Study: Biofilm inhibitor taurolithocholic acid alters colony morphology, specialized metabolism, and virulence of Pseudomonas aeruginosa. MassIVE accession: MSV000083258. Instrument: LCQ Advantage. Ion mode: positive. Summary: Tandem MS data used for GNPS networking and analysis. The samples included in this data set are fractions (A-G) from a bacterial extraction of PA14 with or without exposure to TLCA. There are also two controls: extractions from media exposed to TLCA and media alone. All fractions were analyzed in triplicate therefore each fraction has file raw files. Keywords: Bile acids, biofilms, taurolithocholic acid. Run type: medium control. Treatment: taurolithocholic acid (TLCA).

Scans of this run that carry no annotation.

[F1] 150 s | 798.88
- 781.41	1000
- 687.55	418
- 635.53	62
- 617.79	279
- 594.34	292

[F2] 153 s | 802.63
- 802.41	1000
- 785.02	241
- 749.38	531
- 645.64	185
- 606.58	385
- 410.56	206

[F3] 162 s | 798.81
- 780.03	1000
- 677.67	987
- 626.89	418
- 619.20	115
- 589.52	456
- 532.02	833

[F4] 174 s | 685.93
- 685.80	52
- 667.11	54
- 462.27	79
- 461.43	60
- 460.44	52
- 445.67	43
- 430.80	450
- 429.77	1000
- 428.78	751
- 372.70	70
- 360.55	119
- 359.49	140
- 358.50	233
- 355.84	89
- 354.76	74

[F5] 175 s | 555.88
- 556.08	1000
- 547.70	474
- 538.35	180
- 537.03	792
- 524.27	78
- 522.86	37
- 510.86	252
- 509.90	59
- 506.44	79
- 502.57	62
- 500.52	70
- 462.93	124
- 456.36	100
- 439.12	264
- 437.63	409
- 424.73	227
- 422.89	209
- 415.78	79
- 408.69	173
- 405.85	206
- 390.76	449
- 373.19	96
- 370.77	357
- 365.93	528
- 339.91	119
- 335.74	46
- 327.98	171
- 326.82	760
- 326.07	198
- 296.69	36
- 278.97	110
- 270.91	266
- 237.85	176
- 194.21	89

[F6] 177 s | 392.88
- 280.71	114
- 279.67	1000
- 278.66	582
- 262.30	57
- 261.50	343
- 260.67	269
- 259.79	130
- 167.70	67
- 166.72	421
- 149.84	391
- 148.90	580
- 112.55	58

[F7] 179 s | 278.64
- 278.91	1000
- 264.31	38
- 260.83	174
- 259.69	282
- 252.24	76
- 249.67	37
- 246.41	184
- 245.43	87
- 242.95	57
- 242.16	153
- 234.89	51
- 230.16	84
- 224.79	123
- 211.88	26
- 209.65	89
- 204.55	630
- 202.83	63
- 198.69	69
- 182.52	46
- 181.42	54
- 166.49	359
- 162.83	71
- 160.76	36
- 148.77	276
- 146.72	38
- 137.04	36
- 115.78	162

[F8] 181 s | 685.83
- 667.40	76
- 462.33	44
- 461.43	56
- 460.19	66
- 430.76	434
- 429.76	1000
- 428.79	739
- 373.58	48
- 372.60	62
- 370.97	51
- 360.52	126
- 359.51	91
- 358.58	194
- 356.65	42
- 355.83	76
- 354.94	64

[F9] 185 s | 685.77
- 651.48	45
- 461.48	86
- 460.49	52
- 430.74	152
- 429.78	1000
- 428.78	644
- 360.41	72
- 359.59	137
- 358.38	162
- 355.81	79
- 354.75	70

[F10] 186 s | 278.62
- 278.92	783
- 269.40	126
- 262.05	48
- 260.58	250
- 259.80	180
- 248.63	52
- 245.12	207
- 242.78	152
- 241.87	176
- 232.69	285
- 231.71	203
- 222.84	80
- 218.75	204
- 214.93	43
- 214.27	269
- 209.64	54
- 208.82	43
- 205.48	59
- 204.65	313
- 203.78	167
- 192.28	165
- 166.59	1000
- 148.89	837
- 135.86	203
- 128.58	57
- 120.22	111
- 115.73	160
- 112.59	76

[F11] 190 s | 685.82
- 461.50	99
- 430.77	302
- 429.78	1000
- 428.78	657
- 372.46	69
- 360.53	43
- 359.66	106
- 358.77	168
- 357.75	55
- 355.77	70
- 354.78	71

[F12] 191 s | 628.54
- 628.37	774
- 610.51	429
- 509.77	386
- 439.88	850
- 414.87	1000
- 384.04	460
- 373.26	185
- 238.86	156
- 237.15	69
- 236.40	267

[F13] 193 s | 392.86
- 279.65	1000
- 278.69	386
- 261.44	336
- 260.42	298
- 259.51	87
- 167.66	177
- 166.63	374
- 149.88	195
- 148.88	754
- 112.61	66

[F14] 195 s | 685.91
- 685.93	54
- 684.00	47
- 461.24	80
- 444.79	50
- 430.77	520
- 429.80	1000
- 428.80	818
- 372.66	46
- 360.58	131
- 359.49	145
- 358.45	265
- 356.78	60
- 355.79	61
- 354.81	144
- 298.41	51

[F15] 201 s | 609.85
- 609.78	83
- 386.39	208
- 370.62	63
- 354.77	1000
- 298.47	152
- 284.64	98

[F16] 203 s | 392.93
- 280.63	198
- 279.69	1000
- 278.71	683
- 261.42	533
- 260.65	209
- 259.78	159
- 181.61	55
- 180.62	57
- 167.68	165
- 166.62	496
- 150.99	78
- 149.85	447
- 148.87	770
- 113.48	62
- 112.59	68

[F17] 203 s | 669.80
- 660.75	525
- 633.06	70
- 611.53	1000
- 596.75	516
- 525.67	465
- 414.41	514

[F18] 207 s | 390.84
- 278.67	906
- 260.40	173
- 166.65	424
- 162.83	46
- 148.88	1000

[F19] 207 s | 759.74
- 741.58	118
- 504.69	162
- 503.71	1000
- 502.73	432
- 446.22	56
- 430.74	123
- 429.75	338
- 428.79	307
- 415.77	71
- 389.75	40
- 359.43	111
- 358.49	194
- 342.29	51
- 313.69	44
- 312.52	101
- 300.48	128
- 299.59	555
- 298.39	910
- 284.07	47
- 281.02	72
- 266.57	80

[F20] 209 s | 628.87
- 609.99	196
- 595.98	165
- 589.53	596
- 572.11	571
- 558.65	210
- 529.35	431
- 497.65	89
- 415.06	1000
- 404.97	303
- 301.91	263
- 238.92	331
- 184.52	467

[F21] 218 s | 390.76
- 278.61	722
- 260.28	165
- 166.61	440
- 148.85	1000

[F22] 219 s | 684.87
- 460.41	63
- 429.86	307
- 428.80	1000
- 359.43	82
- 358.36	177
- 354.84	136

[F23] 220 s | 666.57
- 666.58	234
- 649.06	209
- 610.11	384
- 587.08	239
- 564.52	376
- 554.88	920
- 551.43	434
- 530.11	349
- 521.53	1000
- 514.10	810
- 445.51	860

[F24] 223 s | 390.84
- 278.66	869
- 260.34	270
- 166.65	549
- 148.87	1000

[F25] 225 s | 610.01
- 609.86	147
- 576.68	47
- 386.33	108
- 372.50	63
- 370.68	64
- 354.79	1000
- 298.47	145
- 284.69	127
- 238.53	44

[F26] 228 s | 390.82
- 278.62	875
- 260.46	187
- 259.70	41
- 166.67	504
- 148.89	1000

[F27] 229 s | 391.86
- 278.66	1000
- 260.38	552
- 259.50	80
- 166.65	343
- 148.85	807
- 112.51	53

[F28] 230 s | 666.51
- 666.77	943
- 650.51	251
- 637.94	639
- 610.68	708
- 564.23	566
- 554.77	137
- 553.84	674
- 519.87	387
- 511.68	274
- 490.94	276
- 488.84	237
- 482.06	108
- 460.35	796
- 417.34	150
- 403.83	100
- 324.94	1000

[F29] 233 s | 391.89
- 278.63	1000
- 260.35	482
- 259.08	51
- 166.65	329
- 148.87	704

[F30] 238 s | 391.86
- 278.64	1000
- 260.33	571
- 166.70	271
- 148.88	703
- 112.41	51
